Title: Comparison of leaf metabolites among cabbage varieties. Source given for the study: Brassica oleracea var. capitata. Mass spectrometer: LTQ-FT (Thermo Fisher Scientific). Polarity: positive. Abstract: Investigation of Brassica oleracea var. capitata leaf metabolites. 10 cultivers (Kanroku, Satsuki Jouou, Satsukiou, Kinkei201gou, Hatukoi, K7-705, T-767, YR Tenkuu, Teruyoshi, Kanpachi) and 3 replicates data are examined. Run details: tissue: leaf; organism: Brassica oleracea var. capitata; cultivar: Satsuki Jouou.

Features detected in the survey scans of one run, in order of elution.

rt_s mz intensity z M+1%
1758 818.366 8.3e3 - -
1758 1123.719 8.1e3 - -
1760 378.039 5.2e4 - -
1760 382.029 2.2e4 - -
1760 657.266 9.6e3 - -
1760 540.604 8.2e3 - -
1763 625.275 2.3e4 - -
1763 224.185 1.8e4 - -
1763 608.268 1.1e4 - -
1765 610.274 2.0e4 - -
1765 1124.600 1.1e4 - -
1765 199.029 1.0e4 - -
1765 142.097 8.9e3 - -
1765 223.566 8.4e3 - -
1768 239.211 8.6e3 - -
1768 551.328 7.6e3 - -
1770 551.351 2.4e4 - -
1770 308.000 1.5e4 - -
1778 1126.686 1.4e4 - -
1778 267.236 7.4e3 - -
1783 376.042 4.9e4 - -
1783 610.273 2.2e4 - -
1784 249.206 2.5e4 - -
1784 142.097 1.1e4 - -
1784 626.278 7.6e3 - -
1786 1104.707 7.2e3 - -
1790 224.185 1.5e4 - -
1790 380.039 1.3e4 - -
1790 833.517 9.6e3 - -
1792 612.288 8.5e3 - -
1794 1119.649 1.5e4 - -
1794 198.185 1.3e4 - -
1794 239.212 7.5e3 - -
1797 470.356 2.8e4 - -
1797 611.276 7.9e3 - -
1799 308.000 1.6e4 - -
1799 812.418 1.4e4 - -
1800 223.566 1.1e4 - -
1800 199.029 9.4e3 - -
1804 224.185 1.8e4 - -
